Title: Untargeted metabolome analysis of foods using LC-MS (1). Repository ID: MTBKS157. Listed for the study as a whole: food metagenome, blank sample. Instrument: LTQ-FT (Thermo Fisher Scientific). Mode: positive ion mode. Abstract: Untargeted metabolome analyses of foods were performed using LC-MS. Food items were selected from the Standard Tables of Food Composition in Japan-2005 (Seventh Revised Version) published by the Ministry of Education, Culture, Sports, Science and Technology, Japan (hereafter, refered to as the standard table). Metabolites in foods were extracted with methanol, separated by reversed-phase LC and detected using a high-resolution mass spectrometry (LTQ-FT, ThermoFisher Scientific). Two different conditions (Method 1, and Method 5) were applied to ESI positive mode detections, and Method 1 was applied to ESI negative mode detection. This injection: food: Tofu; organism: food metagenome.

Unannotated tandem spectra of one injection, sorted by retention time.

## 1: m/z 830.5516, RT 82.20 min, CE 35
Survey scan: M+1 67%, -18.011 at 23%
812.570 ... 1000 | 794.512 ... 686 | 672.373 ... 578 | 712.356 ... 402 | 784.532 ... 169 | 786.450 ... 54 | 575.497 ... 43 | 533.271 ... 35 | 776.455 ... 25 | 614.240 ... 25 | 802.094 ... 21 | 638.201 ... 16 | 771.112 ... 16 | 709.576 ... 13.

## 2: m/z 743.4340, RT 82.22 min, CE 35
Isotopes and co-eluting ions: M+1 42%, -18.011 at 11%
727.019 ... 1000 | 449.758 ... 939 | 220.958 ... 758 | 728.234 ... 629 | 601.229 ... 507 | 432.210 ... 489 | 709.541 ... 439 | 683.982 ... 402 | 523.440 ... 376 | 673.771 ... 205 | 313.056 ... 198 | 366.142 ... 193 | 642.549 ... 184 | 641.532 ... 179 | 413.130 ... 179 | 536.572 ... 168 | 435.221 ... 167 | 629.305 ... 158 | 603.633 ... 127.

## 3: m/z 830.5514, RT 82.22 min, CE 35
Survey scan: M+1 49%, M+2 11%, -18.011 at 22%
812.447 ... 1000 | 672.524 ... 565 | 712.535 ... 479 | 794.564 ... 457 | 784.440 ... 172 | 793.834 ... 144 | 776.381 ... 110 | 250.161 ... 33 | 703.398 ... 32 | 813.208 ... 32 | 645.157 ... 29 | 690.298 ... 27 | 772.599 ... 25 | 689.525 ... 25 | 770.772 ... 22 | 786.627 ... 17 | 811.328 ... 14 | 681.497 ... 14 | 721.333 ... 11 | 595.336 ... 10.

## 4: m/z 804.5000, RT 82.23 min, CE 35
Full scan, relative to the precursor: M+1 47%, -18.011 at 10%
786.393 ... 1000 | 646.446 ... 439 | 768.163 ... 412 | 628.330 ... 407 | 668.317 ... 307 | 768.773 ... 174 | 750.392 ... 152 | 686.750 ... 148 | 787.603 ... 143 | 586.565 ... 109 | 627.603 ... 93 | 546.483 ... 79 | 545.403 ... 76 | 630.420 ... 71 | 645.418 ... 67 | 743.579 ... 44 | 235.198 ... 40 | 527.479 ... 39 | 785.586 ... 37 | 666.627 ... 36 | 783.451 ... 36 | 650.704 ... 32.

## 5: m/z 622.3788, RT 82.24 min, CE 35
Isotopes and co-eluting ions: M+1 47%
425.134 ... 1000 | 371.271 ... 416 | 389.181 ... 354 | 407.224 ... 316 | 343.392 ... 117 | 604.157 ... 89 | 289.267 ... 81 | 359.219 ... 80 | 253.255 ... 70 | 459.838 ... 53 | 570.439 ... 52 | 311.751 ... 49 | 321.219 ... 47 | 335.285 ... 47 | 444.336 ... 40 | 329.170 ... 39 | 443.140 ... 33 | 327.351 ... 32 | 309.129 ... 31 | 605.171 ... 30 | 535.056 ... 29 | 436.517 ... 28.

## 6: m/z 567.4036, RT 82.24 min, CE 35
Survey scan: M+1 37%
551.180 ... 1000 | 549.498 ... 294 | 550.271 ... 293 | 423.843 ... 280 | 339.334 ... 242 | 321.326 ... 210 | 245.254 ... 192 | 562.628 ... 157 | 313.045 ... 151 | 381.060 ... 136 | 526.721 ... 132 | 463.201 ... 127 | 468.386 ... 115 | 315.257 ... 105 | 351.363 ... 99 | 176.911 ... 98 | 152.106 ... 90 | 297.994 ... 87 | 539.817 ... 77 | 525.299 ... 76 | 378.718 ... 75 | 371.119 ... 66.

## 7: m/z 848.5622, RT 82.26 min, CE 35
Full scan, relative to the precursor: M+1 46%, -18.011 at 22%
830.499 ... 1000 | 812.571 ... 240 | 829.348 ... 114 | 811.536 ... 86 | 729.510 ... 69 | 727.152 ... 60 | 794.623 ... 42 | 683.124 ... 41 | 831.281 ... 41 | 494.654 ... 39 | 672.200 ... 36 | 810.797 ... 35 | 689.815 ... 33 | 730.342 ... 29 | 502.961 ... 26 | 293.143 ... 25 | 712.360 ... 25 | 747.252 ... 23 | 277.261 ... 21 | 767.045 ... 20 | 776.623 ... 19 | 671.224 ... 18.

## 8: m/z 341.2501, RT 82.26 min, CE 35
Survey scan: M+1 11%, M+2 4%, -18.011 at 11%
323.268 ... 1000 | 247.204 ... 38 | 305.368 ... 37 | 231.112 ... 27 | 217.137 ... 25 | 135.076 ... 23 | 147.030 ... 23 | 245.209 ... 17 | 295.316 ... 16 | 299.340 ... 14 | 189.082 ... 13 | 160.966 ... 13 | 175.066 ... 12 | 133.070 ... 11 | 177.210 ... 10.

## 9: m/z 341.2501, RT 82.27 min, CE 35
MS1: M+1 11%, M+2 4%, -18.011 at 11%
325.214 ... 1000 | 307.300 ... 61 | 247.112 ... 36 | 294.229 ... 20 | 326.134 ... 17 | 161.053 ... 11 | 211.129 ... 11.

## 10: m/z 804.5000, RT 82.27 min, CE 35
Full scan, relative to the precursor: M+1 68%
786.440 ... 1000 | 768.416 ... 708 | 628.498 ... 521 | 646.371 ... 470 | 668.427 ... 295 | 686.362 ... 165 | 750.435 ... 132 | 664.340 ... 123 | 629.594 ... 117 | 785.480 ... 78 | 546.468 ... 71 | 586.598 ... 62 | 427.432 ... 59 | 627.380 ... 59 | 707.805 ... 58 | 492.284 ... 57 | 632.119 ... 55 | 545.464 ... 53 | 645.117 ... 46 | 683.398 ... 43 | 505.855 ... 42 | 563.273 ... 38.

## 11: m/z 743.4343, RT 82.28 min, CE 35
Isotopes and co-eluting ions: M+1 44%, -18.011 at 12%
728.337 ... 1000 | 727.375 ... 668 | 444.337 ... 589 | 603.677 ... 536 | 726.598 ... 476 | 684.632 ... 462 | 268.322 ... 404 | 369.367 ... 390 | 709.475 ... 386 | 568.370 ... 261 | 691.063 ... 250 | 714.009 ... 247 | 365.712 ... 177 | 683.403 ... 152 | 355.258 ... 125 | 593.430 ... 125 | 657.390 ... 104 | 478.023 ... 95.

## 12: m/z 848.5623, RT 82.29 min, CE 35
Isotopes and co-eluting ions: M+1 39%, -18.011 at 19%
830.497 ... 1000 | 812.614 ... 86 | 829.566 ... 64 | 712.501 ... 44 | 832.130 ... 39 | 794.003 ... 38 | 729.484 ... 38 | 831.452 ... 36 | 509.270 ... 31 | 800.636 ... 30 | 549.042 ... 28 | 655.502 ... 28 | 406.319 ... 28 | 813.506 ... 26 | 810.996 ... 26 | 730.853 ... 26 | 805.513 ... 24 | 747.565 ... 20 | 681.440 ... 19 | 692.430 ... 18 | 731.554 ... 18 | 263.108 ... 16.

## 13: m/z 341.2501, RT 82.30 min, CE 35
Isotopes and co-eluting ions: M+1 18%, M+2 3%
323.282 ... 1000 | 305.285 ... 26 | 245.293 ... 23 | 161.005 ... 21 | 146.967 ... 21 | 149.112 ... 14 | 203.086 ... 14 | 231.072 ... 14 | 175.043 ... 13 | 120.979 ... 12 | 135.081 ... 11 | 217.074 ... 11 | 299.165 ... 10.

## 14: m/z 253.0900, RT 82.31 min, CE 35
150.987 ... 1000 | 235.168 ... 942 | 216.963 ... 401 | 225.196 ... 393 | 197.177 ... 153 | 238.124 ... 137 | 211.056 ... 128 | 195.185 ... 110 | 239.145 ... 89 | 121.142 ... 87 | 161.065 ... 83 | 151.995 ... 78 | 128.945 ... 54 | 108.912 ... 51 | 179.200 ... 42 | 212.933 ... 41 | 232.037 ... 41 | 123.102 ... 40 | 192.859 ... 38 | 182.874 ... 36 | 141.177 ... 36 | 206.145 ... 34.

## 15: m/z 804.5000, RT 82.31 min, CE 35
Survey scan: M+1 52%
786.343 ... 1000 | 768.408 ... 915 | 628.487 ... 671 | 646.437 ... 509 | 668.461 ... 470 | 627.438 ... 351 | 750.565 ... 260 | 686.359 ... 244 | 645.598 ... 206 | 787.399 ... 153 | 586.606 ... 143 | 530.552 ... 122 | 505.579 ... 102 | 663.467 ... 94 | 699.175 ... 83 | 706.329 ... 65 | 644.436 ... 45 | 545.227 ... 43 | 661.723 ... 38 | 629.734 ... 37 | 784.957 ... 34 | 445.375 ... 34.

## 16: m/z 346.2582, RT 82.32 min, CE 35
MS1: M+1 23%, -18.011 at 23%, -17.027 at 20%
328.302 ... 1000 | 329.095 ... 502 | 275.321 ... 307 | 310.369 ... 222 | 297.123 ... 206 | 293.192 ... 195 | 311.115 ... 184 | 251.255 ... 169 | 211.166 ... 133 | 110.896 ... 124 | 279.319 ... 115 | 235.088 ... 111 | 227.266 ... 107 | 151.017 ... 102 | 323.775 ... 95 | 192.983 ... 92 | 154.803 ... 90 | 300.072 ... 83 | 191.002 ... 81 | 304.895 ... 78 | 183.189 ... 75 | 225.207 ... 74.

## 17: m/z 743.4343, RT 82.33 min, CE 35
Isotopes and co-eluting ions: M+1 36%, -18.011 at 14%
599.466 ... 1000 | 724.523 ... 401 | 405.405 ... 297 | 725.505 ... 224 | 611.892 ... 194 | 683.938 ... 192 | 615.973 ... 160 | 561.466 ... 145 | 429.311 ... 143 | 566.912 ... 131 | 711.789 ... 118 | 548.952 ... 102 | 663.353 ... 99 | 423.382 ... 87 | 521.371 ... 80 | 401.315 ... 76 | 626.391 ... 61 | 605.195 ... 57 | 573.206 ... 57 | 421.099 ... 46 | 699.618 ... 46 | 363.761 ... 44.

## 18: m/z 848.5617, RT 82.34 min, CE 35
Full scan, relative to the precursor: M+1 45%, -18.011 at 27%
830.646 ... 1000 | 830.021 ... 188 | 812.289 ... 169 | 760.152 ... 53 | 831.444 ... 37 | 690.251 ... 31 | 792.300 ... 29 | 712.480 ... 28 | 776.572 ... 26 | 463.072 ... 25 | 329.369 ... 22 | 752.599 ... 21 | 823.037 ... 21 | 262.903 ... 18 | 730.302 ... 15 | 729.069 ... 14 | 802.174 ... 13 | 323.005 ... 11 | 720.491 ... 11 | 672.475 ... 10.

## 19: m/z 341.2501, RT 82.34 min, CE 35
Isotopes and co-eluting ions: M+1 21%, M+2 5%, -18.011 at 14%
323.245 ... 1000 | 247.244 ... 58 | 231.127 ... 20 | 148.992 ... 18 | 305.332 ... 17 | 147.014 ... 16 | 135.085 ... 16 | 203.048 ... 13 | 245.165 ... 12 | 217.078 ... 12 | 187.045 ... 11 | 109.005 ... 11.

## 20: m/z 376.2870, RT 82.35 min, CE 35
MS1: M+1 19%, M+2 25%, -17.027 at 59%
327.259 ... 1000 | 341.249 ... 496 | 359.267 ... 461 | 345.113 ... 137 | 225.939 ... 113 | 365.079 ... 89 | 171.191 ... 88 | 251.814 ... 77 | 154.991 ... 63 | 246.168 ... 60 | 271.271 ... 54 | 367.373 ... 53 | 335.055 ... 49 | 249.203 ... 40 | 175.173 ... 38 | 265.046 ... 38 | 225.134 ... 37 | 328.287 ... 36 | 313.155 ... 28 | 283.287 ... 27 | 311.040 ... 26 | 227.102 ... 21.

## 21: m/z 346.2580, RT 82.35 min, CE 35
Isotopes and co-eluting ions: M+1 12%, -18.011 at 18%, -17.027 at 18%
328.202 ... 1000 | 329.149 ... 893 | 275.302 ... 540 | 279.313 ... 384 | 315.053 ... 377 | 241.172 ... 298 | 255.035 ... 260 | 177.196 ... 216 | 293.333 ... 209 | 237.176 ... 191 | 199.072 ... 161 | 260.854 ... 159 | 150.946 ... 138 | 256.109 ... 130 | 327.248 ... 128 | 148.959 ... 118 | 207.125 ... 111 | 297.217 ... 111 | 134.895 ... 107 | 311.216 ... 102 | 301.284 ... 100 | 178.932 ... 96.

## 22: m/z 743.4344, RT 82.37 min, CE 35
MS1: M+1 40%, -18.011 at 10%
725.150 ... 1000 | 599.508 ... 887 | 709.009 ... 232 | 725.817 ... 218 | 699.944 ... 212 | 553.591 ... 191 | 671.054 ... 191 | 433.241 ... 183 | 534.684 ... 171 | 441.942 ... 163 | 566.841 ... 153 | 662.668 ... 147 | 648.051 ... 143 | 555.346 ... 124 | 405.230 ... 105 | 354.180 ... 101 | 669.372 ... 73 | 407.710 ... 67 | 707.656 ... 63 | 708.348 ... 59 | 231.120 ... 55 | 688.279 ... 46.

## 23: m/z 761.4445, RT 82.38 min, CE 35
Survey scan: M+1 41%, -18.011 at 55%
744.015 ... 1000 | 743.134 ... 925 | 677.717 ... 268 | 403.372 ... 263 | 591.191 ... 261 | 737.579 ... 259 | 507.388 ... 234 | 581.407 ... 233 | 650.832 ... 222 | 441.027 ... 216 | 745.193 ... 211 | 703.379 ... 211 | 664.975 ... 204 | 635.561 ... 201 | 586.284 ... 177 | 689.876 ... 177 | 616.772 ... 163 | 662.430 ... 153 | 571.490 ... 139 | 595.858 ... 128 | 447.990 ... 125 | 423.353 ... 122.

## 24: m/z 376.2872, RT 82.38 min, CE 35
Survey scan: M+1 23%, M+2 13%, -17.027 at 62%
341.318 ... 1000 | 359.029 ... 815 | 327.401 ... 678 | 358.201 ... 496 | 340.052 ... 150 | 365.171 ... 113 | 167.061 ... 70 | 261.784 ... 69 | 237.092 ... 69 | 351.397 ... 61 | 133.102 ... 51 | 271.933 ... 49 | 270.942 ... 48 | 253.057 ... 45 | 226.949 ... 41 | 175.093 ... 40 | 345.108 ... 40 | 328.372 ... 39 | 356.253 ... 37 | 291.194 ... 36 | 277.198 ... 36 | 329.962 ... 35.

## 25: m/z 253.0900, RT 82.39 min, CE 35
151.010 ... 1000 | 235.179 ... 862 | 225.199 ... 369 | 217.229 ... 150 | 135.012 ... 148 | 211.026 ... 119 | 238.143 ... 113 | 197.058 ... 95 | 195.207 ... 91 | 151.978 ... 77 | 129.123 ... 75 | 102.930 ... 72 | 207.132 ... 70 | 140.998 ... 59 | 239.203 ... 58 | 177.139 ... 51 | 122.851 ... 46 | 147.168 ... 42 | 190.140 ... 42 | 126.956 ... 41 | 196.199 ... 37 | 168.857 ... 35.

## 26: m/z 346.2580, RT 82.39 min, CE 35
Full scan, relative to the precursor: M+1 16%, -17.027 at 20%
328.937 ... 1000 | 293.096 ... 738 | 328.196 ... 626 | 275.184 ... 447 | 310.180 ... 441 | 311.153 ... 318 | 149.122 ... 232 | 177.184 ... 206 | 201.173 ... 175 | 315.102 ... 166 | 253.207 ... 166 | 296.907 ... 156 | 123.112 ... 109 | 157.073 ... 108 | 179.160 ... 104 | 161.009 ... 86 | 219.215 ... 82 | 194.986 ... 71 | 155.066 ... 71 | 267.304 ... 65 | 206.908 ... 61 | 172.993 ... 61.

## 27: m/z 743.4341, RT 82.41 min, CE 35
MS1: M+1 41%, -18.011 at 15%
614.417 ... 1000 | 725.323 ... 647 | 599.176 ... 420 | 486.301 ... 205 | 726.361 ... 176 | 196.803 ... 146.

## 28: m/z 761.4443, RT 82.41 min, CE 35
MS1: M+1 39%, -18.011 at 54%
744.088 ... 1000 | 747.372 ... 272 | 664.810 ... 216 | 752.826 ... 183 | 600.278 ... 180 | 582.486 ... 176 | 284.877 ... 131 | 680.913 ... 104 | 405.318 ... 97 | 337.293 ... 84 | 718.641 ... 77 | 441.984 ... 57 | 716.925 ... 53 | 538.691 ... 49 | 726.522 ... 48 | 581.415 ... 44 | 621.725 ... 44 | 662.294 ... 38 | 742.891 ... 35 | 512.254 ... 32 | 745.278 ... 28.

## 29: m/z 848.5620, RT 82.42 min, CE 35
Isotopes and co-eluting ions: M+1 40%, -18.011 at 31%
831.562 ... 1000 | 795.782 ... 229 | 813.711 ... 203 | 812.311 ... 200 | 830.852 ... 184 | 721.509 ... 114 | 419.104 ... 98 | 787.097 ... 95 | 686.723 ... 90 | 593.285 ... 74 | 724.145 ... 61 | 706.027 ... 22.

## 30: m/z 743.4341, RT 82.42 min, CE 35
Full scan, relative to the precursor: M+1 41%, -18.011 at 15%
726.490 ... 1000 | 626.401 ... 810 | 727.476 ... 654 | 582.507 ... 496 | 698.236 ... 473 | 695.002 ... 414 | 516.280 ... 411 | 600.002 ... 337 | 621.159 ... 276 | 708.566 ... 230 | 285.262 ... 207 | 556.589 ... 174 | 551.447 ... 168 | 518.782 ... 148 | 677.917 ... 129 | 489.271 ... 126 | 451.197 ... 109 | 534.900 ... 107 | 532.736 ... 88 | 606.965 ... 87.

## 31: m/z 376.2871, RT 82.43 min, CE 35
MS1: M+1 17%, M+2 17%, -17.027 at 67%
341.258 ... 1000 | 358.910 ... 842 | 327.353 ... 530 | 357.710 ... 191 | 345.065 ... 137 | 211.041 ... 123 | 279.314 ... 73 | 169.043 ... 70 | 360.315 ... 70 | 313.361 ... 51 | 243.074 ... 46 | 318.048 ... 42 | 314.211 ... 36 | 199.189 ... 35 | 208.828 ... 35 | 326.231 ... 32 | 236.919 ... 31 | 346.285 ... 28 | 218.197 ... 28 | 179.023 ... 26 | 285.196 ... 26 | 138.924 ... 22.

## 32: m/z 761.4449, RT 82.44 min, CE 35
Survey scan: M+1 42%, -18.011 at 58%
500.304 ... 1000 | 682.273 ... 325 | 473.265 ... 245 | 644.371 ... 226 | 613.366 ... 183 | 743.631 ... 169 | 453.391 ... 141.

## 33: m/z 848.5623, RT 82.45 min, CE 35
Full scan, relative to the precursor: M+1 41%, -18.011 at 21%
831.569 ... 1000 | 830.505 ... 365 | 596.948 ... 335 | 837.893 ... 218 | 594.003 ... 174 | 759.404 ... 127 | 516.217 ... 123 | 297.153 ... 110 | 375.137 ... 83 | 495.105 ... 74 | 544.093 ... 70 | 378.945 ... 66 | 795.771 ... 33.

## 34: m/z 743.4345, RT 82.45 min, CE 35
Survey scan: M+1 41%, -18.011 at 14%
727.216 ... 1000 | 546.356 ... 188 | 626.471 ... 168 | 600.312 ... 159 | 551.607 ... 150 | 686.120 ... 141 | 659.391 ... 140 | 691.338 ... 117 | 726.540 ... 109 | 441.776 ... 105 | 684.594 ... 87 | 612.356 ... 86 | 493.467 ... 77 | 603.411 ... 74 | 708.578 ... 72 | 668.567 ... 68 | 599.113 ... 62 | 725.894 ... 60 | 640.241 ... 57 | 545.392 ... 54 | 650.424 ... 46 | 718.933 ... 43.

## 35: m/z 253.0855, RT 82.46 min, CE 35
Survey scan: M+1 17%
151.018 ... 1000 | 235.299 ... 978 | 169.903 ... 367 | 199.205 ... 293 | 140.926 ... 279 | 211.094 ... 233 | 239.028 ... 227 | 206.980 ... 207 | 216.951 ... 180 | 225.254 ... 172 | 196.991 ... 170 | 208.786 ... 164 | 151.978 ... 146 | 150.159 ... 139 | 183.129 ... 127 | 238.210 ... 116 | 192.024 ... 112 | 234.284 ... 93 | 137.115 ... 87 | 200.965 ... 78 | 232.862 ... 76 | 251.070 ... 60.

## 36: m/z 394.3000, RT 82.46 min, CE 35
341.226 ... 1000 | 322.290 ... 439 | 377.243 ... 421 | 211.828 ... 255 | 199.177 ... 226 | 268.330 ... 166 | 152.141 ... 163 | 210.854 ... 140 | 344.715 ... 135 | 384.762 ... 120 | 292.082 ... 106 | 175.114 ... 96 | 340.049 ... 81.

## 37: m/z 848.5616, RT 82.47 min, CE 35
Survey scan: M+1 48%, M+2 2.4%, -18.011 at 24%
831.602 ... 1000 | 830.921 ... 376 | 718.833 ... 110 | 813.346 ... 102 | 726.155 ... 75 | 737.505 ... 73 | 761.035 ... 67 | 692.591 ... 64 | 815.027 ... 62 | 550.374 ... 47 | 798.001 ... 44 | 617.528 ... 44 | 795.400 ... 41 | 734.734 ... 39 | 568.162 ... 39 | 294.004 ... 38 | 615.636 ... 31 | 829.799 ... 31 | 832.442 ... 25 | 406.826 ... 23 | 735.448 ... 20 | 414.309 ... 18.

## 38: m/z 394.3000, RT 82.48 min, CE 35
376.111 ... 1000 | 384.845 ... 995 | 377.357 ... 600 | 362.911 ... 511 | 297.118 ... 371 | 358.728 ... 299 | 353.022 ... 285 | 345.003 ... 210 | 373.825 ... 202 | 341.326 ... 187 | 269.238 ... 186 | 327.373 ... 180 | 338.084 ... 176 | 292.187 ... 145 | 290.124 ... 113 | 290.746 ... 59.

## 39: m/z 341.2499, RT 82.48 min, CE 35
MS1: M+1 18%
325.237 ... 1000 | 307.368 ... 89 | 294.070 ... 21 | 283.244 ... 13 | 191.181 ... 11 | 326.233 ... 11 | 284.144 ... 11.

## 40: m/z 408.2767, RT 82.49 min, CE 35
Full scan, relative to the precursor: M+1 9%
391.336 ... 1000 | 389.961 ... 602 | 341.301 ... 421 | 355.328 ... 380 | 343.279 ... 244 | 265.081 ... 174.

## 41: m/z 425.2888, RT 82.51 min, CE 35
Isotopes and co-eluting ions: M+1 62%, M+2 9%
359.382 ... 1000 | 407.227 ... 393 | 341.331 ... 361 | 261.280 ... 168 | 389.293 ... 155 | 263.327 ... 148 | 323.347 ... 85 | 243.156 ... 72 | 289.225 ... 62 | 347.664 ... 60 | 377.409 ... 54 | 279.186 ... 49 | 229.278 ... 44 | 353.226 ... 38 | 329.321 ... 33 | 173.079 ... 32 | 277.179 ... 31 | 313.283 ... 27 | 297.351 ... 25 | 416.100 ... 25 | 295.292 ... 23 | 189.167 ... 23.

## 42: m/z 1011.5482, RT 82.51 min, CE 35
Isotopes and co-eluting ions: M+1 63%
682.729 ... 1000 | 975.475 ... 672 | 849.733 ... 569 | 379.187 ... 542 | 621.316 ... 424 | 947.277 ... 403 | 327.842 ... 401 | 699.289 ... 376 | 681.696 ... 374 | 732.462 ... 374 | 848.792 ... 289 | 775.446 ... 247 | 819.565 ... 236 | 521.627 ... 215 | 335.405 ... 209 | 516.631 ... 172 | 764.322 ... 122.

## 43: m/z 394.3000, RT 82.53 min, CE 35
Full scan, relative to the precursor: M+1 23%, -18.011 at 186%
341.395 ... 1000 | 259.043 ... 858 | 353.383 ... 470 | 228.991 ... 403 | 377.030 ... 389 | 376.104 ... 340 | 244.733 ... 292 | 340.174 ... 150 | 253.012 ... 118 | 198.784 ... 106 | 251.271 ... 100 | 231.127 ... 97.

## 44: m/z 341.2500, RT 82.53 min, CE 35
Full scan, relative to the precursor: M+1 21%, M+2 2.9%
325.222 ... 1000 | 307.357 ... 86 | 247.167 ... 30 | 161.162 ... 17 | 265.284 ... 16 | 289.152 ... 16 | 311.991 ... 10.

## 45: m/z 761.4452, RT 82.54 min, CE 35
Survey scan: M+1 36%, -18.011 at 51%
736.736 ... 1000 | 341.241 ... 521 | 278.324 ... 411 | 603.334 ... 375 | 680.984 ... 369 | 585.625 ... 292 | 513.363 ... 260 | 459.400 ... 243 | 569.685 ... 195 | 484.029 ... 175 | 561.350 ... 146 | 744.306 ... 145 | 594.564 ... 141.

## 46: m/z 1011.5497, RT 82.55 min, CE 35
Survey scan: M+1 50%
723.209 ... 1000 | 633.272 ... 656 | 683.734 ... 630 | 993.387 ... 369 | 903.046 ... 365 | 699.686 ... 353 | 672.594 ... 322 | 599.916 ... 300 | 463.341 ... 201 | 809.313 ... 141 | 732.699 ... 140 | 404.900 ... 120 | 852.720 ... 110 | 865.578 ... 110 | 849.433 ... 101 | 866.584 ... 90.

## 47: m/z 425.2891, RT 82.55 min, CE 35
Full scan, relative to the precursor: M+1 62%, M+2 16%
359.271 ... 1000 | 407.284 ... 348 | 389.412 ... 236 | 341.377 ... 235 | 371.406 ... 204 | 331.315 ... 201 | 261.278 ... 174 | 263.069 ... 81 | 377.310 ... 78 | 289.242 ... 67 | 353.375 ... 45 | 273.130 ... 43 | 279.191 ... 39 | 245.160 ... 36 | 189.208 ... 33 | 252.994 ... 26 | 307.293 ... 24 | 379.874 ... 24 | 325.236 ... 24 | 293.007 ... 24 | 227.150 ... 23 | 175.195 ... 22.

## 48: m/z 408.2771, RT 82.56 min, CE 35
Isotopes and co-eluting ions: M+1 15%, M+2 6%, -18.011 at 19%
390.233 ... 1000 | 341.270 ... 631 | 391.038 ... 580 | 129.000 ... 229 | 241.239 ... 182 | 265.153 ... 177 | 227.212 ... 146 | 362.325 ... 134 | 359.053 ... 128 | 323.396 ... 117 | 315.318 ... 105 | 321.028 ... 93 | 217.086 ... 87 | 247.296 ... 86 | 353.294 ... 71 | 372.980 ... 70 | 367.426 ... 67 | 281.232 ... 59 | 211.219 ... 57 | 200.129 ... 52 | 313.117 ... 52 | 237.246 ... 51.

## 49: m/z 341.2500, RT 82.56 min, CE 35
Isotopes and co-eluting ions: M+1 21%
325.298 ... 1000 | 324.124 ... 76 | 307.186 ... 50 | 294.212 ... 24 | 273.317 ... 19 | 247.195 ... 17 | 269.043 ... 15 | 175.036 ... 14 | 302.855 ... 13.

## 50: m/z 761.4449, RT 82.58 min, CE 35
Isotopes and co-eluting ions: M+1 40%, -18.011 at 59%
743.399 ... 1000 | 738.368 ... 769 | 543.461 ... 526 | 744.591 ... 388 | 643.389 ... 366 | 688.310 ... 322 | 634.696 ... 283 | 383.205 ... 244 | 505.125 ... 183 | 402.420 ... 177 | 612.328 ... 164 | 581.598 ... 150 | 631.500 ... 98 | 609.518 ... 97 | 616.547 ... 88 | 429.882 ... 79.

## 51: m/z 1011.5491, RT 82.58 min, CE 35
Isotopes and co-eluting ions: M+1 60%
732.231 ... 1000 | 687.564 ... 923 | 699.091 ... 898 | 682.598 ... 892 | 733.400 ... 776 | 697.540 ... 761 | 637.627 ... 750 | 681.427 ... 402 | 689.491 ... 381 | 521.550 ... 372 | 535.594 ... 303 | 559.326 ... 279 | 683.605 ... 267 | 911.598 ... 191 | 993.929 ... 174 | 849.503 ... 156 | 731.424 ... 156 | 934.362 ... 156.

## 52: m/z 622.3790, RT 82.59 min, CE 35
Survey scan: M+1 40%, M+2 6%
425.163 ... 1000 | 389.362 ... 65 | 587.308 ... 35 | 407.410 ... 29 | 586.645 ... 24 | 429.822 ... 23 | 321.199 ... 23 | 457.226 ... 21 | 518.625 ... 15 | 604.447 ... 14 | 299.119 ... 13 | 493.044 ... 12 | 580.379 ... 11 | 372.129 ... 10.

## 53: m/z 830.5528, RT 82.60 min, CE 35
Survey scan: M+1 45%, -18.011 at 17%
812.427 ... 1000 | 794.587 ... 937 | 712.468 ... 560 | 672.590 ... 475 | 776.246 ... 111 | 674.014 ... 75 | 700.360 ... 62 | 697.614 ... 52 | 512.450 ... 46 | 376.810 ... 38 | 645.769 ... 35 | 792.964 ... 34 | 792.194 ... 32 | 589.160 ... 30 | 785.305 ... 23 | 688.955 ... 21 | 708.008 ... 17 | 447.447 ... 15 | 702.041 ... 15 | 305.359 ... 14 | 461.288 ... 11.

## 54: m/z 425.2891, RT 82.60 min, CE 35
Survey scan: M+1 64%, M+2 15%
359.305 ... 1000 | 407.417 ... 318 | 389.433 ... 242 | 331.341 ... 222 | 341.339 ... 215 | 261.195 ... 214 | 371.420 ... 111 | 323.244 ... 105 | 263.199 ... 85 | 329.318 ... 53 | 313.288 ... 47 | 241.290 ... 46 | 229.165 ... 43 | 353.432 ... 36 | 281.126 ... 36 | 416.272 ... 29 | 347.315 ... 29 | 243.107 ... 28 | 291.195 ... 27 | 277.325 ... 27 | 271.199 ... 26 | 315.287 ... 26.

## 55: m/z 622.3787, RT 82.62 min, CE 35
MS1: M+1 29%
425.186 ... 1000 | 604.258 ... 119 | 389.366 ... 60 | 371.236 ... 38 | 551.195 ... 34 | 359.351 ... 32 | 343.323 ... 22 | 578.386 ... 19 | 555.296 ... 19 | 301.240 ... 17 | 261.112 ... 15 | 407.297 ... 15 | 564.123 ... 12 | 365.141 ... 11.

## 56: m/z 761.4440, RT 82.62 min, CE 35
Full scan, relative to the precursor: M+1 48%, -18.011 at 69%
715.105 ... 1000 | 578.214 ... 995 | 716.547 ... 894 | 500.433 ... 585 | 725.320 ... 536 | 359.149 ... 491 | 663.630 ... 405 | 683.572 ... 296 | 601.481 ... 243 | 461.398 ... 210 | 678.596 ... 193 | 640.114 ... 157 | 708.239 ... 144 | 744.353 ... 133 | 719.799 ... 120 | 243.270 ... 108.

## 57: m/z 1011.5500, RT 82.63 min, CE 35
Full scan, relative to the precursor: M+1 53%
888.373 ... 1000 | 855.700 ... 780 | 976.814 ... 499 | 536.121 ... 374 | 968.491 ... 330 | 965.846 ... 198.

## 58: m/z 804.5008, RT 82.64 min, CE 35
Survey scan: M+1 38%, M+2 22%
788.482 ... 1000 | 670.640 ... 354 | 770.592 ... 264 | 769.933 ... 254 | 630.362 ... 236 | 688.438 ... 232 | 752.411 ... 225 | 687.450 ... 214 | 648.267 ... 203 | 669.998 ... 202 | 647.385 ... 138 | 709.353 ... 134 | 629.462 ... 132 | 489.435 ... 109 | 547.372 ... 104 | 652.550 ... 82 | 656.297 ... 68 | 612.627 ... 62 | 787.359 ... 59 | 611.589 ... 54 | 651.743 ... 50 | 423.413 ... 47.

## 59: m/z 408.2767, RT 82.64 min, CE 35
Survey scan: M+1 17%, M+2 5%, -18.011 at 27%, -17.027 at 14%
390.401 ... 1000 | 341.164 ... 459 | 373.102 ... 259 | 209.208 ... 159 | 261.109 ... 157 | 267.284 ... 155 | 275.180 ... 144 | 363.232 ... 131 | 183.016 ... 128 | 380.321 ... 124 | 243.185 ... 91 | 355.314 ... 82 | 367.117 ... 69 | 173.110 ... 67 | 313.307 ... 66 | 337.308 ... 64 | 354.237 ... 61 | 358.886 ... 50 | 169.109 ... 44 | 265.148 ... 42 | 247.270 ... 40 | 171.116 ... 36.

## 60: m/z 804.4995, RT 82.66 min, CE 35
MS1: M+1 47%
668.596 ... 1000 | 786.349 ... 963 | 686.488 ... 945 | 586.340 ... 754 | 768.558 ... 388 | 546.568 ... 260 | 650.371 ... 231 | 704.065 ... 137 | 545.440 ... 129 | 627.449 ... 119 | 609.321 ... 111 | 645.575 ... 97 | 351.385 ... 94 | 628.478 ... 86 | 750.727 ... 83 | 667.942 ... 82 | 563.450 ... 78 | 664.345 ... 69 | 501.824 ... 59 | 527.436 ... 55 | 750.009 ... 54 | 565.210 ... 51.

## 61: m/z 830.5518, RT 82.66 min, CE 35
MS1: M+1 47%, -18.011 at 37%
812.468 ... 1000 | 672.396 ... 592 | 712.597 ... 409 | 794.678 ... 273 | 794.014 ... 137 | 543.953 ... 60 | 813.359 ... 57 | 741.596 ... 46 | 811.371 ... 34 | 570.681 ... 29 | 776.481 ... 26 | 622.706 ... 23 | 777.189 ... 15 | 559.205 ... 15 | 752.342 ... 14.

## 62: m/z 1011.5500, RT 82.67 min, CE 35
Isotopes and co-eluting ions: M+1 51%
331.213 ... 1000 | 992.508 ... 982 | 738.076 ... 680 | 851.447 ... 476 | 950.656 ... 278 | 294.003 ... 248.

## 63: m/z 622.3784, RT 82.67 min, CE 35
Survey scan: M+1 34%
425.147 ... 1000 | 371.250 ... 79 | 389.292 ... 50 | 358.914 ... 44 | 377.330 ... 43 | 379.258 ... 43 | 450.350 ... 42 | 425.770 ... 38 | 576.155 ... 32 | 578.524 ... 30 | 504.320 ... 27 | 431.200 ... 24 | 275.082 ... 24 | 412.321 ... 22 | 552.559 ... 20 | 241.016 ... 20 | 469.507 ... 19 | 585.244 ... 16 | 281.187 ... 14 | 323.352 ... 14 | 573.659 ... 12 | 276.738 ... 11.
